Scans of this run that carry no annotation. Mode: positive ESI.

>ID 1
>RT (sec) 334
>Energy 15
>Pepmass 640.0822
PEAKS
	110.0723 Th / 451
	167.1120 Th / 413
	171.0743 Th / 533
	197.1011 Th / 473
	205.1311 Th / 451
	240.1393 Th / 421
	340.6696 Th / 526
	368.1868 Th / 473
	437.1808 Th / 646
	452.2118 Th / 473
	516.5485 Th / 601
	520.6616 Th / 601
	543.3816 Th / 999
	545.1899 Th / 473
	556.2540 Th / 631
	565.2583 Th / 451
	600.2428 Th / 556
	607.5838 Th / 428
	629.0129 Th / 533
	632.8343 Th / 428
	636.9312 Th / 443
	637.9713 Th / 518

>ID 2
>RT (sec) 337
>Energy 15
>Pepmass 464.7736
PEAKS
	112.0114 Th / 207
	120.0802 Th / 229
	129.1018 Th / 449
	130.0867 Th / 426
	155.0822 Th / 278
	162.0737 Th / 256
	169.1335 Th / 304
	173.0948 Th / 276
	192.0494 Th / 364
	199.1091 Th / 238
	200.0552 Th / 229
	206.0702 Th / 222
	221.1500 Th / 370
	227.1014 Th / 191
	252.0726 Th / 999
	296.0946 Th / 241
	317.0746 Th / 746
	327.1952 Th / 201
	335.0901 Th / 238
	397.2057 Th / 332
	451.0425 Th / 226
	456.7746 Th / 248

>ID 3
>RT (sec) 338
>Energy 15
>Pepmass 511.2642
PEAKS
	110.0692 Th / 521
	112.0868 Th / 335
	120.0797 Th / 549
	136.0730 Th / 463
	159.0503 Th / 325
	223.0711 Th / 394
	272.1378 Th / 369
	296.0861 Th / 440
	314.1572 Th / 314
	342.2086 Th / 335
	361.0352 Th / 490
	387.1028 Th / 398
	387.2375 Th / 372
	409.0194 Th / 339
	428.2374 Th / 528
	454.7311 Th / 550
	479.5042 Th / 285
	480.3004 Th / 289
	483.2105 Th / 335
	500.0089 Th / 532
	505.7689 Th / 406
	511.2690 Th / 999

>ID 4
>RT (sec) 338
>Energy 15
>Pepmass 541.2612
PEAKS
	110.0987 Th / 190
	129.1006 Th / 190
	136.0606 Th / 219
	158.0911 Th / 156
	185.0898 Th / 221
	198.1218 Th / 135
	227.0680 Th / 179
	309.0345 Th / 156
	345.1619 Th / 132
	348.2099 Th / 165
	376.7289 Th / 141
	380.1903 Th / 171
	393.1407 Th / 152
	401.2161 Th / 150
	462.7527 Th / 149
	462.7624 Th / 146
	471.7383 Th / 141
	484.2484 Th / 149
	490.7284 Th / 154
	493.2429 Th / 171
	511.7589 Th / 165
	541.2666 Th / 999

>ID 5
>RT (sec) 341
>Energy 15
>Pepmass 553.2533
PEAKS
	128.0889 Th / 610
	129.1030 Th / 852
	136.0754 Th / 675
	171.1141 Th / 536
	175.1164 Th / 879
	263.0667 Th / 527
	331.1696 Th / 546
	353.0758 Th / 555
	397.2391 Th / 536
	433.5043 Th / 657
	436.2399 Th / 842
	437.2337 Th / 573
	442.2301 Th / 555
	488.9731 Th / 999
	510.2416 Th / 555
	516.9335 Th / 712
	529.2594 Th / 601
	532.7509 Th / 592
	539.2515 Th / 629
	540.4349 Th / 555
	543.7522 Th / 647
	546.7635 Th / 573

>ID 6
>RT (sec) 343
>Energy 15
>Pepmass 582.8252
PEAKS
	110.0707 Th / 906
	129.0662 Th / 832
	129.1003 Th / 771
	157.0962 Th / 708
	239.1064 Th / 728
	278.1500 Th / 968
	306.0943 Th / 697
	351.1371 Th / 666
	401.1904 Th / 830
	402.4667 Th / 666
	408.1621 Th / 874
	421.1569 Th / 770
	452.6808 Th / 826
	486.2307 Th / 916
	520.2635 Th / 656
	529.7243 Th / 666
	545.6134 Th / 864
	548.2592 Th / 916
	573.3166 Th / 999
	575.8545 Th / 676
	576.9683 Th / 676
	580.6225 Th / 728

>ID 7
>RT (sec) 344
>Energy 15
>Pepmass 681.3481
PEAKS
	110.0706 Th / 498
	129.1028 Th / 563
	136.0775 Th / 361
	317.1609 Th / 223
	362.1983 Th / 244
	589.8115 Th / 223
	601.3014 Th / 460
	607.8543 Th / 282
	608.2599 Th / 210
	616.2464 Th / 249
	628.3097 Th / 241
	633.2812 Th / 206
	635.2923 Th / 352
	636.7889 Th / 237
	658.5405 Th / 220
	660.3357 Th / 251
	661.7768 Th / 371
	665.4740 Th / 234
	666.7425 Th / 223
	670.0770 Th / 327
	677.8615 Th / 275
	681.3516 Th / 999

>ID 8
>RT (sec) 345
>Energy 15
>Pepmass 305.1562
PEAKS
	200.1181 Th / 6
	209.8726 Th / 5
	305.1562 Th / 999

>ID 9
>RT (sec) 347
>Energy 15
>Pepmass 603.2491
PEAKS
	127.0882 Th / 584
	129.1007 Th / 999
	150.0547 Th / 459
	180.1116 Th / 542
	244.1304 Th / 452
	254.1560 Th / 542
	293.1121 Th / 473
	478.9147 Th / 507
	479.9586 Th / 507
	502.7041 Th / 570
	520.8711 Th / 953
	536.7242 Th / 862
	550.7852 Th / 521
	552.0125 Th / 897
	563.2579 Th / 494
	571.7666 Th / 473
	582.0470 Th / 466
	588.8722 Th / 459
	589.9864 Th / 452
	591.2360 Th / 480
	594.2421 Th / 466
	594.9871 Th / 466

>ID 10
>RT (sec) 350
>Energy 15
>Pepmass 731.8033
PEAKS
	115.0871 Th / 247
	133.0620 Th / 199
	610.3201 Th / 190
	643.8376 Th / 179
	647.2980 Th / 222
	662.3179 Th / 173
	667.7535 Th / 190
	673.3559 Th / 183
	681.9441 Th / 193
	683.3384 Th / 196
	685.0679 Th / 179
	685.8369 Th / 224
	686.9278 Th / 196
	687.3035 Th / 264
	687.8502 Th / 247
	701.1381 Th / 267
	717.3060 Th / 352
	719.8549 Th / 244
	723.2922 Th / 363
	723.8713 Th / 188
	725.6718 Th / 233
	731.8123 Th / 999

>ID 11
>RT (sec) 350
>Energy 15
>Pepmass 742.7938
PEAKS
	129.1036 Th / 483
	392.2045 Th / 475
	425.2856 Th / 582
	519.2298 Th / 491
	526.5869 Th / 475
	579.9654 Th / 533
	590.9293 Th / 565
	591.2343 Th / 647
	610.1588 Th / 467
	613.2855 Th / 582
	656.2934 Th / 537
	675.2633 Th / 557
	680.5712 Th / 459
	685.8496 Th / 737
	696.6584 Th / 573
	699.3411 Th / 819
	707.3293 Th / 713
	728.6763 Th / 721
	732.3521 Th / 516
	736.3198 Th / 557
	739.9512 Th / 508
	742.7869 Th / 999

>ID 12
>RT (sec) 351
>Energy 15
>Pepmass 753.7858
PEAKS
	448.2728 Th / 500
	494.7265 Th / 661
	507.0204 Th / 599
	551.2872 Th / 507
	586.1862 Th / 546
	594.9680 Th / 577
	635.0096 Th / 622
	640.2765 Th / 492
	679.7726 Th / 530
	709.7959 Th / 653
	711.7161 Th / 907
	717.6111 Th / 999
	721.7969 Th / 515
	722.3030 Th / 953
	722.3787 Th / 807
	733.9730 Th / 653
	734.0323 Th / 577
	741.0839 Th / 730
	744.0320 Th / 538
	748.0416 Th / 561
	750.3867 Th / 538
	753.7872 Th / 722

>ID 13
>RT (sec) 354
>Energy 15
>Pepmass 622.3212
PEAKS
	110.0712 Th / 200
	129.0657 Th / 189
	129.1017 Th / 862
	140.0712 Th / 187
	167.0835 Th / 232
	183.1491 Th / 261
	195.0771 Th / 217
	212.0997 Th / 164
	222.1228 Th / 227
	226.1215 Th / 169
	227.1013 Th / 159
	231.0949 Th / 157
	240.1343 Th / 527
	374.2227 Th / 200
	445.8915 Th / 196
	543.2701 Th / 159
	576.7913 Th / 259
	585.3046 Th / 213
	585.8035 Th / 162
	615.3053 Th / 176
	617.8171 Th / 206
	622.3170 Th / 999

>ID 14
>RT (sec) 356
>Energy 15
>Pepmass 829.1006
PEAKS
	129.1023 Th / 68
	226.9667 Th / 63
	250.0952 Th / 44
	279.0860 Th / 32
	297.1519 Th / 31
	322.8640 Th / 33
	323.0126 Th / 33
	381.1082 Th / 31
	465.0523 Th / 40
	483.0634 Th / 999
	484.0609 Th / 105
	484.0760 Th / 42
	710.1249 Th / 33
	725.1215 Th / 35
	746.0118 Th / 44
	754.3030 Th / 32
	791.7820 Th / 30
	807.8891 Th / 33
	820.8182 Th / 31
	824.1082 Th / 39
	829.0922 Th / 304
	829.1086 Th / 62

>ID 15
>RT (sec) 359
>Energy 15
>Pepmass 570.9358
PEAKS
	110.0720 Th / 999
	129.0982 Th / 413
	130.1076 Th / 487
	185.0908 Th / 369
	251.1259 Th / 553
	277.1324 Th / 500
	341.1660 Th / 387
	346.0368 Th / 480
	387.1552 Th / 407
	412.2214 Th / 373
	414.2058 Th / 433
	447.1779 Th / 373
	488.2343 Th / 440
	503.7654 Th / 453
	512.7033 Th / 527
	516.7193 Th / 540
	518.2816 Th / 371
	523.6132 Th / 587
	541.9955 Th / 827
	542.3198 Th / 513
	545.2435 Th / 393
	563.2633 Th / 400

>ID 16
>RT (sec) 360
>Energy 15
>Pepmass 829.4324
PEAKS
	129.1029 Th / 43
	226.9688 Th / 75
	250.0944 Th / 44
	381.1164 Th / 63
	461.0770 Th / 38
	461.0901 Th / 41
	465.0459 Th / 36
	483.0621 Th / 999
	484.0663 Th / 176
	485.0694 Th / 50
	517.6774 Th / 49
	660.1232 Th / 36
	718.7295 Th / 37
	729.4151 Th / 38
	754.3430 Th / 36
	755.8945 Th / 75
	797.7710 Th / 41
	807.0377 Th / 59
	812.0166 Th / 62
	823.4370 Th / 39
	825.6362 Th / 40
	829.4332 Th / 87

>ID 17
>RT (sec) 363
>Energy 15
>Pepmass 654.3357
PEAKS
	129.1021 Th / 999
	130.1072 Th / 338
	202.1214 Th / 354
	217.0213 Th / 306
	226.1519 Th / 330
	308.1589 Th / 358
	377.8544 Th / 338
	509.5198 Th / 379
	510.4294 Th / 403
	525.2648 Th / 314
	560.2410 Th / 313
	565.9601 Th / 391
	572.3305 Th / 298
	578.2500 Th / 338
	582.2910 Th / 391
	597.8478 Th / 338
	613.0558 Th / 342
	622.8926 Th / 342
	640.9681 Th / 286
	643.9005 Th / 294
	650.3331 Th / 305
	654.3342 Th / 754

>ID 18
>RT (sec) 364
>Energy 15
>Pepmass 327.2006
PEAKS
	110.0717 Th / 999
	112.0869 Th / 478
	120.0798 Th / 840
	133.0848 Th / 414
	157.1003 Th / 553
	171.0774 Th / 507
	172.8619 Th / 701
	181.1374 Th / 659
	191.8595 Th / 465
	205.0794 Th / 491
	206.0853 Th / 439
	209.8766 Th / 753
	211.0311 Th / 491
	211.8738 Th / 981
	212.8682 Th / 982
	220.1051 Th / 763
	228.0242 Th / 530
	251.1120 Th / 440
	282.9763 Th / 452
	285.0494 Th / 504
	314.0898 Th / 672
	314.1458 Th / 517

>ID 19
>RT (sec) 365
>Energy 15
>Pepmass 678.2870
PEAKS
	147.0923 Th / 999
	148.0953 Th / 274
	153.1027 Th / 222
	178.1401 Th / 289
	359.0970 Th / 276
	372.7193 Th / 222
	437.6735 Th / 234
	534.0419 Th / 269
	607.7966 Th / 242
	610.0131 Th / 265
	635.7849 Th / 312
	636.9703 Th / 449
	637.1786 Th / 258
	638.6791 Th / 234
	643.1826 Th / 312
	643.2758 Th / 250
	647.2285 Th / 273
	655.7913 Th / 394
	661.2747 Th / 277
	661.5485 Th / 254
	673.5121 Th / 343
	678.2886 Th / 340

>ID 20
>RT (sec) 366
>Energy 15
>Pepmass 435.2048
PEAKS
	107.0601 Th / 59
	110.0713 Th / 554
	122.0708 Th / 109
	123.0792 Th / 926
	124.0872 Th / 999
	125.0891 Th / 97
	137.0818 Th / 114
	172.0853 Th / 77
	204.1135 Th / 77
	216.1034 Th / 47
	221.1367 Th / 75
	221.1467 Th / 60
	243.0880 Th / 112
	253.1105 Th / 150
	283.1218 Th / 51
	341.1147 Th / 47
	341.1240 Th / 122
	359.1340 Th / 43
	396.0919 Th / 133
	396.1007 Th / 62
	421.0889 Th / 138
	435.2051 Th / 142

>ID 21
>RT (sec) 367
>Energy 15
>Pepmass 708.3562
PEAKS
	129.1002 Th / 280
	130.0502 Th / 225
	207.0820 Th / 216
	213.1230 Th / 225
	554.2738 Th / 210
	576.6191 Th / 235
	601.8033 Th / 256
	612.5724 Th / 299
	628.0488 Th / 448
	646.0067 Th / 235
	673.9891 Th / 216
	684.6478 Th / 259
	687.8351 Th / 213
	689.3492 Th / 250
	690.4895 Th / 370
	693.4100 Th / 241
	697.3058 Th / 262
	699.5802 Th / 225
	704.3646 Th / 225
	704.8545 Th / 231
	708.3495 Th / 999
	708.3666 Th / 553

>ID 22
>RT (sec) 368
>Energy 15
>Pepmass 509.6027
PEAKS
	120.0827 Th / 886
	129.1037 Th / 999
	138.0525 Th / 622
	151.0867 Th / 631
	169.0984 Th / 999
	209.1059 Th / 500
	235.1240 Th / 528
	264.1146 Th / 495
	314.1446 Th / 792
	336.1812 Th / 565
	337.1896 Th / 584
	342.1355 Th / 622
	354.2143 Th / 500
	358.0748 Th / 659
	371.6869 Th / 669
	379.1975 Th / 509
	408.2207 Th / 575
	410.4752 Th / 519
	455.2347 Th / 716
	475.2876 Th / 500
	490.5670 Th / 528
	503.2328 Th / 971

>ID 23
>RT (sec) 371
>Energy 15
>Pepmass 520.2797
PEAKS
	129.1011 Th / 999
	136.0621 Th / 763
	136.0771 Th / 558
	141.1034 Th / 288
	155.0827 Th / 258
	181.0953 Th / 245
	187.1053 Th / 377
	195.1133 Th / 427
	226.1151 Th / 211
	244.1388 Th / 273
	322.2003 Th / 215
	333.2112 Th / 206
	372.2277 Th / 218
	427.7070 Th / 264
	443.2552 Th / 233
	453.2360 Th / 294
	464.1938 Th / 200
	470.1395 Th / 212
	472.2191 Th / 197
	482.2634 Th / 336
	487.2557 Th / 351
	501.2720 Th / 397

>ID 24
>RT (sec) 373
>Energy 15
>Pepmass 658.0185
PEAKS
	129.1027 Th / 779
	136.0641 Th / 371
	136.0778 Th / 391
	167.0860 Th / 505
	226.0847 Th / 385
	319.2074 Th / 493
	347.0280 Th / 540
	394.0693 Th / 344
	428.2022 Th / 378
	451.9139 Th / 391
	490.9102 Th / 372
	505.3416 Th / 452
	518.2731 Th / 405
	534.8694 Th / 412
	584.9117 Th / 473
	585.9974 Th / 999
	596.7948 Th / 483
	606.3038 Th / 378
	606.6734 Th / 506
	611.8555 Th / 351
	614.2852 Th / 574
	651.2673 Th / 452

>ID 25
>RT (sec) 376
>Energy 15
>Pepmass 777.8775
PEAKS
	129.1019 Th / 440
	143.1181 Th / 523
	277.0527 Th / 496
	567.2047 Th / 435
	629.3146 Th / 462
	634.6064 Th / 557
	652.2847 Th / 686
	653.7990 Th / 502
	677.2354 Th / 598
	688.3870 Th / 632
	709.8997 Th / 557
	711.8654 Th / 475
	724.8098 Th / 645
	738.7766 Th / 455
	752.9839 Th / 448
	757.8542 Th / 448
	761.3671 Th / 462
	763.1786 Th / 435
	774.1098 Th / 611
	775.1302 Th / 502
	775.6544 Th / 441
	777.8801 Th / 999

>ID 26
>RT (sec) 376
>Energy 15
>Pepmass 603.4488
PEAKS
	114.0919 Th / 549
	120.0854 Th / 515
	129.1001 Th / 675
	130.0629 Th / 666
	153.0622 Th / 576
	293.0577 Th / 513
	347.1641 Th / 657
	436.6884 Th / 738
	454.1689 Th / 522
	464.2222 Th / 612
	476.9080 Th / 729
	498.9013 Th / 675
	548.8298 Th / 513
	563.2213 Th / 630
	569.3055 Th / 657
	570.3012 Th / 513
	571.2936 Th / 774
	584.8052 Th / 522
	596.4387 Th / 585
	597.5269 Th / 639
	601.2673 Th / 612
	603.4423 Th / 999

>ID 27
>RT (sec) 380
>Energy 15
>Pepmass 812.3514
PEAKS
	129.1045 Th / 132
	244.0164 Th / 82
	333.1498 Th / 103
	345.1113 Th / 97
	432.2170 Th / 83
	497.2473 Th / 178
	601.2620 Th / 93
	667.3060 Th / 117
	738.9493 Th / 81
	739.3090 Th / 114
	742.1987 Th / 87
	747.4277 Th / 83
	764.3359 Th / 141
	780.0266 Th / 85
	782.3389 Th / 494
	783.3445 Th / 83
	789.4177 Th / 136
	790.3615 Th / 114
	800.9042 Th / 95
	804.7043 Th / 130
	805.3908 Th / 168
	812.3483 Th / 999

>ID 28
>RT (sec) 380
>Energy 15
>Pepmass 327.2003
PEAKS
	110.0730 Th / 377
	136.0738 Th / 355
	140.0157 Th / 570
	161.8815 Th / 420
	166.0348 Th / 594
	168.0236 Th / 398
	175.0991 Th / 366
	181.0610 Th / 344
	184.0430 Th / 473
	194.0270 Th / 344
	194.9964 Th / 430
	196.8532 Th / 484
	205.0984 Th / 398
	205.9460 Th / 398
	207.0842 Th / 366
	207.8280 Th / 398
	209.8742 Th / 999
	216.1440 Th / 592
	249.2487 Th / 387
	254.2003 Th / 344
	267.0393 Th / 796
	311.0572 Th / 420

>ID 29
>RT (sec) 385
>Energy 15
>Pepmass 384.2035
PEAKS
	110.0698 Th / 999
	112.0878 Th / 691
	120.0802 Th / 940
	129.1005 Th / 543
	130.0492 Th / 749
	145.0597 Th / 896
	155.1158 Th / 779
	189.9681 Th / 676
	208.9031 Th / 617
	253.1615 Th / 686
	253.1698 Th / 642
	254.8610 Th / 691
	257.1559 Th / 661
	262.1745 Th / 646
	282.1522 Th / 602
	289.8438 Th / 558
	311.1409 Th / 573
	314.1337 Th / 735
	340.1332 Th / 602
	345.1485 Th / 735
	347.3436 Th / 764
	366.9848 Th / 632

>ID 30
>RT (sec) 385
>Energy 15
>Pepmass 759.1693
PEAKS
	141.1038 Th / 859
	169.0965 Th / 878
	226.1152 Th / 850
	227.0669 Th / 897
	283.1382 Th / 750
	296.0902 Th / 672
	517.2323 Th / 775
	553.2474 Th / 635
	556.2847 Th / 709
	569.3059 Th / 738
	578.2133 Th / 757
	614.2972 Th / 999
	634.2344 Th / 700
	641.5731 Th / 645
	698.3088 Th / 682
	708.3605 Th / 965
	719.7863 Th / 747
	727.3382 Th / 645
	739.3117 Th / 971
	740.5262 Th / 803
	745.7314 Th / 672
	754.3270 Th / 678

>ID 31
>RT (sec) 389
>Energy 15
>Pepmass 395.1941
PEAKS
	110.0363 Th / 398
	120.0831 Th / 999
	124.9987 Th / 310
	141.1044 Th / 346
	147.0468 Th / 310
	152.0849 Th / 294
	158.0187 Th / 294
	180.0116 Th / 477
	181.0735 Th / 334
	184.0983 Th / 485
	198.1218 Th / 294
	199.0377 Th / 318
	213.1182 Th / 382
	222.0413 Th / 906
	226.1564 Th / 374
	237.1234 Th / 310
	250.1508 Th / 302
	263.8480 Th / 302
	294.1474 Th / 358
	311.8353 Th / 302
	361.1986 Th / 310
	379.1887 Th / 453

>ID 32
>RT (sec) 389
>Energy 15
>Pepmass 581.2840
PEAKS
	110.0700 Th / 541
	110.0732 Th / 524
	129.1022 Th / 788
	136.0749 Th / 999
	169.1007 Th / 630
	186.1270 Th / 630
	198.1291 Th / 577
	219.0253 Th / 507
	447.2349 Th / 983
	454.2060 Th / 592
	488.7397 Th / 522
	497.7984 Th / 692
	525.7403 Th / 707
	526.7610 Th / 515
	528.2794 Th / 584
	539.2559 Th / 930
	550.7132 Th / 500
	559.2673 Th / 515
	559.5596 Th / 546
	561.2341 Th / 738
	570.7697 Th / 730
	573.2571 Th / 639

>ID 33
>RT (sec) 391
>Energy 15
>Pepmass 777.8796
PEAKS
	133.0627 Th / 379
	227.0686 Th / 999
	245.0781 Th / 458
	288.1146 Th / 677
	304.1609 Th / 495
	316.1116 Th / 620
	577.3301 Th / 402
	627.3495 Th / 389
	640.3278 Th / 426
	659.3748 Th / 421
	675.1296 Th / 370
	675.8439 Th / 365
	689.3215 Th / 370
	695.3162 Th / 384
	709.9620 Th / 375
	750.0159 Th / 458
	758.2422 Th / 657
	759.4553 Th / 426
	759.6196 Th / 407
	761.3728 Th / 856
	766.0442 Th / 402
	766.6337 Th / 777

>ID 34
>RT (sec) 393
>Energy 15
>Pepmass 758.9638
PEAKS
	107.0515 Th / 365
	129.1031 Th / 500
	159.0745 Th / 375
	169.0953 Th / 610
	190.0973 Th / 433
	226.1583 Th / 418
	227.0673 Th / 346
	245.0770 Th / 500
	259.1055 Th / 351
	283.1408 Th / 572
	316.1118 Th / 700
	355.1569 Th / 543
	552.2717 Th / 389
	572.2787 Th / 428
	601.2521 Th / 480
	620.6078 Th / 543
	693.7819 Th / 404
	721.2507 Th / 423
	735.3053 Th / 999
	738.7914 Th / 471
	752.0086 Th / 423
	757.3449 Th / 793

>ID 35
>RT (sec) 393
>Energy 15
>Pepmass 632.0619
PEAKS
	110.0700 Th / 708
	129.1025 Th / 569
	193.0966 Th / 493
	344.0257 Th / 683
	354.1664 Th / 676
	431.0271 Th / 559
	442.7034 Th / 597
	459.2207 Th / 777
	482.2658 Th / 577
	505.7755 Th / 578
	578.2570 Th / 559
	586.2656 Th / 616
	588.0660 Th / 502
	588.3101 Th / 550
	589.5748 Th / 626
	593.2556 Th / 692
	593.6378 Th / 844
	603.0621 Th / 920
	603.8145 Th / 999
	618.2290 Th / 891
	621.3098 Th / 654
	632.0544 Th / 607

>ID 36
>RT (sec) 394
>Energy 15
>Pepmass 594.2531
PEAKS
	129.0668 Th / 176
	129.1014 Th / 389
	136.0755 Th / 169
	150.0544 Th / 191
	167.0823 Th / 176
	199.1075 Th / 201
	225.0048 Th / 210
	274.0925 Th / 198
	314.0610 Th / 194
	434.2281 Th / 229
	444.6921 Th / 176
	496.3093 Th / 251
	496.7097 Th / 182
	499.7087 Th / 194
	534.1322 Th / 216
	557.2286 Th / 220
	557.7323 Th / 339
	558.7971 Th / 204
	566.0324 Th / 182
	566.2203 Th / 295
	588.8401 Th / 267
	594.2493 Th / 999

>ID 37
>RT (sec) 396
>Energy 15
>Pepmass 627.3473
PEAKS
	129.1029 Th / 42
	231.0645 Th / 50
	525.8090 Th / 216
	526.3171 Th / 74
	548.8269 Th / 49
	568.2679 Th / 43
	574.3073 Th / 47
	574.3210 Th / 56
	574.8099 Th / 80
	583.3093 Th / 65
	583.3266 Th / 180
	583.8234 Th / 57
	584.8292 Th / 49
	605.3015 Th / 74
	605.3406 Th / 270
	605.8399 Th / 296
	606.3360 Th / 92
	609.1076 Th / 53
	618.8220 Th / 42
	618.8327 Th / 85
	619.3245 Th / 54
	627.3492 Th / 999

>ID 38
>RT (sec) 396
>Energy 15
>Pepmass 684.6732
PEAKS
	129.1030 Th / 363
	208.1042 Th / 232
	208.1098 Th / 227
	342.0999 Th / 248
	387.4183 Th / 217
	395.1918 Th / 269
	511.3176 Th / 320
	541.5613 Th / 209
	570.3095 Th / 258
	585.9932 Th / 289
	586.3190 Th / 320
	586.6624 Th / 209
	608.9969 Th / 284
	626.6728 Th / 398
	631.2986 Th / 235
	646.0172 Th / 410
	646.3449 Th / 999
	653.2925 Th / 338
	664.9645 Th / 330
	667.3139 Th / 263
	668.3013 Th / 250
	683.0443 Th / 225

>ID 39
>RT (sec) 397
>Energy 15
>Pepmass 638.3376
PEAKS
	112.0870 Th / 58
	120.0796 Th / 34
	129.1032 Th / 45
	232.1009 Th / 41
	272.1333 Th / 37
	329.1526 Th / 31
	403.2583 Th / 40
	475.3015 Th / 34
	585.3145 Th / 49
	585.8004 Th / 60
	594.3131 Th / 999
	594.8140 Th / 727
	595.3168 Th / 206
	595.8151 Th / 71
	596.4612 Th / 31
	606.0462 Th / 34
	607.3239 Th / 40
	607.8239 Th / 43
	616.3206 Th / 251
	616.8134 Th / 48
	616.8267 Th / 103
	632.2534 Th / 40

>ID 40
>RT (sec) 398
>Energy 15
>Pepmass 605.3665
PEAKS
	115.0894 Th / 405
	129.1026 Th / 999
	130.1076 Th / 270
	169.0974 Th / 260
	169.1322 Th / 245
	183.1516 Th / 599
	212.1407 Th / 336
	242.1883 Th / 296
	254.1517 Th / 322
	482.7970 Th / 526
	485.2803 Th / 252
	497.7695 Th / 247
	519.2659 Th / 435
	525.3301 Th / 256
	539.8491 Th / 274
	540.8923 Th / 234
	547.8010 Th / 238
	570.6332 Th / 230
	600.9454 Th / 260
	601.7601 Th / 230
	602.9542 Th / 238
	605.3610 Th / 675

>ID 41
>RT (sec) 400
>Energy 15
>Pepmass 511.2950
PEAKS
	114.0664 Th / 47
	115.0873 Th / 75
	129.1002 Th / 44
	129.1046 Th / 45
	136.0759 Th / 68
	141.1017 Th / 83
	169.0944 Th / 60
	172.0812 Th / 52
	175.1151 Th / 56
	178.0594 Th / 46
	209.0952 Th / 56
	225.1684 Th / 50
	237.1342 Th / 85
	240.1367 Th / 72
	274.9131 Th / 44
	278.0847 Th / 47
	330.6515 Th / 44
	347.2431 Th / 44
	414.2449 Th / 87
	438.2679 Th / 56
	495.2635 Th / 52
	511.2957 Th / 999

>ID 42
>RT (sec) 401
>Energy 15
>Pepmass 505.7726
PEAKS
	110.0724 Th / 910
	112.0748 Th / 556
	120.0830 Th / 532
	129.1030 Th / 637
	175.1193 Th / 790
	275.1735 Th / 612
	304.1332 Th / 967
	373.7181 Th / 773
	377.7019 Th / 588
	387.2335 Th / 602
	405.2143 Th / 556
	407.2325 Th / 555
	427.2829 Th / 508
	432.1447 Th / 540
	449.2356 Th / 571
	449.7305 Th / 520
	449.7394 Th / 501
	450.1802 Th / 483
	450.2418 Th / 741
	464.2433 Th / 999
	468.1435 Th / 491
	485.2012 Th / 628

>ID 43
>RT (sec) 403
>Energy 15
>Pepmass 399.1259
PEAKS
	110.0725 Th / 118
	120.0814 Th / 101
	129.1032 Th / 219
	133.0357 Th / 137
	139.0874 Th / 90
	141.1015 Th / 178
	159.0934 Th / 140
	183.1453 Th / 214
	185.0745 Th / 107
	215.1109 Th / 145
	224.1007 Th / 99
	225.1730 Th / 148
	262.0726 Th / 115
	265.0601 Th / 129
	280.0981 Th / 96
	303.1665 Th / 101
	313.1280 Th / 156
	339.8262 Th / 112
	341.1364 Th / 145
	372.1978 Th / 118
	393.2720 Th / 181
	399.1277 Th / 999

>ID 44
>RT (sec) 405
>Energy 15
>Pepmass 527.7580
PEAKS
	110.0697 Th / 765
	129.1001 Th / 999
	143.1174 Th / 569
	175.1169 Th / 392
	184.0531 Th / 379
	251.1069 Th / 354
	289.1536 Th / 392
	312.0488 Th / 506
	336.1761 Th / 461
	355.1761 Th / 365
	362.8234 Th / 405
	374.2454 Th / 367
	433.2678 Th / 373
	461.7126 Th / 658
	482.7931 Th / 443
	487.2247 Th / 398
	490.2277 Th / 582
	491.2228 Th / 411
	496.5918 Th / 386
	505.7500 Th / 816
	516.2592 Th / 689
	517.7678 Th / 531

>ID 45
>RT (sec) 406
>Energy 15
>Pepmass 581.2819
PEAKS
	104.0523 Th / 560
	110.0710 Th / 999
	111.0770 Th / 394
	111.0934 Th / 460
	129.0652 Th / 516
	175.1164 Th / 410
	183.1247 Th / 444
	240.0954 Th / 377
	381.0238 Th / 366
	384.2866 Th / 410
	447.2911 Th / 371
	467.1869 Th / 455
	469.7524 Th / 543
	499.7883 Th / 455
	500.7517 Th / 427
	529.4994 Th / 782
	543.9348 Th / 405
	546.6097 Th / 427
	551.5002 Th / 438
	555.2713 Th / 371
	557.7832 Th / 415
	567.2768 Th / 471

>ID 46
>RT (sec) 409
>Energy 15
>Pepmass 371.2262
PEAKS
	112.0875 Th / 612
	130.0652 Th / 363
	133.0854 Th / 525
	136.0765 Th / 413
	156.0785 Th / 448
	157.1091 Th / 439
	165.1035 Th / 999
	169.0768 Th / 879
	170.0428 Th / 352
	175.1213 Th / 568
	177.1107 Th / 913
	198.0817 Th / 456
	211.1514 Th / 605
	215.8709 Th / 396
	231.1575 Th / 543
	233.9127 Th / 431
	239.0794 Th / 362
	253.1628 Th / 668
	270.1224 Th / 379
	300.1848 Th / 672
	310.1703 Th / 482
	368.1958 Th / 388

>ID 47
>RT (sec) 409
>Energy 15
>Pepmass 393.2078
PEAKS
	393.2082 Th / 999

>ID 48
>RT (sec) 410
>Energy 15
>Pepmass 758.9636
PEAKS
	112.0383 Th / 512
	129.1030 Th / 627
	130.0499 Th / 555
	133.0630 Th / 506
	141.0658 Th / 853
	189.0875 Th / 834
	201.1231 Th / 487
	227.0641 Th / 999
	245.0767 Th / 746
	316.1095 Th / 615
	317.1109 Th / 521
	399.1961 Th / 601
	641.1357 Th / 500
	641.2952 Th / 734
	694.9990 Th / 481
	700.3318 Th / 506
	704.0394 Th / 481
	714.9659 Th / 569
	723.1360 Th / 500
	731.5132 Th / 632
	739.2589 Th / 487
	740.6184 Th / 689

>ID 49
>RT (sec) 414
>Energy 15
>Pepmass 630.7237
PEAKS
	110.0727 Th / 412
	112.0863 Th / 447
	127.0837 Th / 519
	197.1245 Th / 677
	227.0690 Th / 542
	417.1997 Th / 440
	448.7202 Th / 440
	459.1317 Th / 418
	469.2507 Th / 401
	558.3477 Th / 435
	560.2560 Th / 446
	567.2841 Th / 638
	577.5378 Th / 610
	583.6996 Th / 519
	589.7740 Th / 531
	598.9152 Th / 469
	603.7020 Th / 491
	621.8137 Th / 446
	623.2714 Th / 406
	624.3050 Th / 469
	625.2039 Th / 406
	630.7321 Th / 999

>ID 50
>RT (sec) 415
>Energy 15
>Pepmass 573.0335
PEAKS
	110.0686 Th / 331
	110.0733 Th / 391
	116.0747 Th / 450
	120.0806 Th / 504
	126.0555 Th / 323
	127.0867 Th / 468
	129.1000 Th / 370
	129.1049 Th / 768
	147.0758 Th / 295
	183.1460 Th / 314
	379.1707 Th / 295
	411.1882 Th / 295
	485.9836 Th / 295
	488.1913 Th / 305
	511.2598 Th / 414
	511.5161 Th / 641
	511.7683 Th / 355
	521.2702 Th / 287
	533.0137 Th / 309
	543.8592 Th / 332
	543.9886 Th / 287
	573.0359 Th / 999

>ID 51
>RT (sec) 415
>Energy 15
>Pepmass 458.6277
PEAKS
	110.0757 Th / 545
	120.0780 Th / 395
	121.0827 Th / 505
	129.1006 Th / 746
	129.1053 Th / 672
	136.0764 Th / 999
	167.0851 Th / 407
	185.0971 Th / 571
	212.1398 Th / 628
	216.8980 Th / 371
	222.1228 Th / 392
	226.1393 Th / 435
	235.1009 Th / 471
	239.1466 Th / 357
	247.1634 Th / 400
	294.1270 Th / 350
	299.1633 Th / 638
	321.1292 Th / 378
	330.1351 Th / 430
	379.2403 Th / 464
	405.2160 Th / 414
	424.8926 Th / 585

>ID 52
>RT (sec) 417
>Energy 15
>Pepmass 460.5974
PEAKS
	110.0704 Th / 356
	120.0802 Th / 612
	129.1042 Th / 999
	139.8437 Th / 300
	156.1008 Th / 255
	162.0809 Th / 308
	175.1203 Th / 554
	183.1513 Th / 250
	191.0823 Th / 209
	206.1316 Th / 197
	240.1464 Th / 324
	252.0712 Th / 822
	255.1154 Th / 197
	288.7227 Th / 226
	307.1407 Th / 209
	343.0536 Th / 308
	351.6754 Th / 230
	357.0711 Th / 209
	381.1302 Th / 196
	416.1644 Th / 213
	418.0722 Th / 365
	454.2660 Th / 267

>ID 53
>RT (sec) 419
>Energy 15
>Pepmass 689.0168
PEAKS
	110.0740 Th / 535
	115.0868 Th / 528
	129.1012 Th / 878
	359.1559 Th / 614
	395.1762 Th / 514
	559.2773 Th / 528
	599.6316 Th / 521
	617.2537 Th / 699
	618.6324 Th / 542
	631.8452 Th / 535
	657.9573 Th / 999
	663.4695 Th / 642
	665.6487 Th / 757
	665.7537 Th / 514
	669.8322 Th / 578
	674.8034 Th / 642
	676.3240 Th / 862
	678.3044 Th / 593
	678.3214 Th / 627
	680.3164 Th / 549
	681.1028 Th / 497
	682.8306 Th / 506

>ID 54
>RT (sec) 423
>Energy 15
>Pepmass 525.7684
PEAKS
	110.0329 Th / 466
	110.0709 Th / 968
	119.0502 Th / 457
	120.0804 Th / 522
	123.1198 Th / 365
	129.0685 Th / 491
	129.1034 Th / 999
	136.0625 Th / 966
	136.0783 Th / 450
	169.1379 Th / 485
	173.1323 Th / 390
	184.1052 Th / 415
	262.1416 Th / 416
	365.1029 Th / 553
	413.2294 Th / 378
	457.2285 Th / 428
	461.8479 Th / 460
	466.7145 Th / 390
	485.9899 Th / 510
	494.2574 Th / 416
	510.7633 Th / 371
	513.6015 Th / 491

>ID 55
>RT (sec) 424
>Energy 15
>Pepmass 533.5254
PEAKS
	122.0695 Th / 357
	129.1019 Th / 999
	175.1185 Th / 505
	195.1145 Th / 267
	228.1830 Th / 257
	233.0901 Th / 262
	277.1159 Th / 346
	288.2017 Th / 319
	353.1780 Th / 304
	377.1969 Th / 410
	405.2039 Th / 281
	418.7696 Th / 314
	444.6993 Th / 267
	456.9333 Th / 267
	461.2516 Th / 357
	469.4079 Th / 419
	474.0612 Th / 357
	496.9021 Th / 262
	503.9209 Th / 267
	506.7688 Th / 395
	519.2763 Th / 262
	525.7899 Th / 310

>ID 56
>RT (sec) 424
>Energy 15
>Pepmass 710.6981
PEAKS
	126.0562 Th / 441
	129.1015 Th / 999
	136.0755 Th / 790
	310.1768 Th / 543
	337.1517 Th / 500
	345.1765 Th / 489
	350.1753 Th / 387
	479.2760 Th / 580
	533.0423 Th / 425
	566.8964 Th / 392
	613.0633 Th / 489
	619.8121 Th / 401
	665.7623 Th / 463
	670.7844 Th / 425
	672.9615 Th / 521
	673.2969 Th / 419
	682.3610 Th / 403
	684.2723 Th / 398
	690.3328 Th / 645
	690.8288 Th / 544
	691.3192 Th / 446
	697.6429 Th / 485

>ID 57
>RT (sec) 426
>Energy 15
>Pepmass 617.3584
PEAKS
	115.0867 Th / 157
	120.0819 Th / 131
	129.1028 Th / 239
	136.0758 Th / 242
	207.1131 Th / 179
	253.1626 Th / 105
	253.1695 Th / 151
	399.2281 Th / 119
	399.2352 Th / 168
	548.2207 Th / 95
	552.6302 Th / 88
	568.7786 Th / 91
	579.2911 Th / 149
	587.2825 Th / 92
	592.3062 Th / 135
	596.7599 Th / 90
	599.3481 Th / 106
	607.7934 Th / 134
	610.9967 Th / 95
	611.6302 Th / 138
	615.6942 Th / 89
	617.3578 Th / 999

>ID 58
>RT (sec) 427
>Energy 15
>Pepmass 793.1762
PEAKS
	129.1021 Th / 999
	242.1116 Th / 524
	316.1136 Th / 753
	411.2022 Th / 612
	456.1799 Th / 632
	632.2610 Th / 572
	701.8438 Th / 800
	728.8452 Th / 619
	732.0599 Th / 551
	732.3575 Th / 773
	750.6178 Th / 545
	751.9382 Th / 558
	755.2336 Th / 551
	773.3797 Th / 653
	779.5203 Th / 619
	779.8555 Th / 598
	780.8682 Th / 565
	781.2870 Th / 652
	784.3508 Th / 646
	785.1245 Th / 807
	789.7758 Th / 767
	791.4091 Th / 552

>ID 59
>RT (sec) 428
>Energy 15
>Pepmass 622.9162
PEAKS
	110.0724 Th / 601
	129.1026 Th / 999
	172.1078 Th / 614
	181.0993 Th / 555
	201.0840 Th / 568
	329.1810 Th / 437
	343.1201 Th / 431
	376.1350 Th / 431
	387.7462 Th / 659
	471.2266 Th / 529
	480.1789 Th / 431
	508.1796 Th / 431
	560.8975 Th / 503
	564.2830 Th / 692
	565.4703 Th / 562
	570.5759 Th / 490
	578.2822 Th / 555
	603.2569 Th / 770
	614.0629 Th / 614
	614.2416 Th / 477
	619.7042 Th / 490
	622.9224 Th / 483

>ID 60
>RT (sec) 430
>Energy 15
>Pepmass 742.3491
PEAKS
	167.0791 Th / 542
	235.0810 Th / 557
	479.2552 Th / 821
	510.5905 Th / 528
	563.7941 Th / 693
	595.7049 Th / 585
	603.7842 Th / 605
	637.1797 Th / 693
	638.3000 Th / 592
	662.6663 Th / 685
	684.9918 Th / 578
	706.8088 Th / 778
	706.8613 Th / 614
	719.3570 Th / 664
	721.9758 Th / 642
	723.3963 Th / 550
	728.0992 Th / 999
	733.3212 Th / 793
	733.9969 Th / 928
	736.5167 Th / 671
	742.3434 Th / 688
	742.3595 Th / 546

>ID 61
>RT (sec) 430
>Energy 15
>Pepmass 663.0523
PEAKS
	110.0737 Th / 350
	113.0405 Th / 367
	129.1025 Th / 761
	136.0743 Th / 390
	199.1071 Th / 539
	301.1106 Th / 343
	437.1484 Th / 994
	437.1615 Th / 343
	552.7692 Th / 349
	566.1974 Th / 590
	566.3138 Th / 409
	567.2805 Th / 362
	568.7683 Th / 376
	591.8313 Th / 390
	605.2913 Th / 506
	628.7320 Th / 376
	629.3206 Th / 506
	629.5211 Th / 381
	630.7306 Th / 999
	637.3040 Th / 446
	643.2573 Th / 335
	658.0247 Th / 349

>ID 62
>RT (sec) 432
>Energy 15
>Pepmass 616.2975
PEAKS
	110.0722 Th / 748
	120.0826 Th / 390
	129.1035 Th / 450
	159.8785 Th / 356
	299.1691 Th / 313
	304.6672 Th / 313
	343.1711 Th / 313
	419.2236 Th / 322
	447.7378 Th / 313
	501.0027 Th / 343
	513.0602 Th / 348
	525.6075 Th / 390
	564.2559 Th / 472
	567.2917 Th / 399
	575.2673 Th / 372
	578.2854 Th / 352
	578.7912 Th / 390
	585.2521 Th / 568
	593.7694 Th / 598
	594.2714 Th / 365
	612.3031 Th / 442
	616.2920 Th / 999

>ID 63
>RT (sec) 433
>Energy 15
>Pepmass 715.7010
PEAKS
	129.1007 Th / 999
	141.1039 Th / 629
	251.0994 Th / 474
	358.1608 Th / 498
	364.2290 Th / 582
	385.2155 Th / 558
	469.1886 Th / 479
	566.5652 Th / 504
	629.4963 Th / 473
	632.2189 Th / 560
	641.6265 Th / 641
	659.3403 Th / 529
	680.8058 Th / 589
	681.1104 Th / 523
	687.3286 Th / 610
	688.0796 Th / 933
	688.2859 Th / 635
	707.6224 Th / 800
	708.6561 Th / 566
	711.7613 Th / 840
	712.7433 Th / 573
	713.8334 Th / 541

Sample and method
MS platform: Waters SYNAPT G2-S
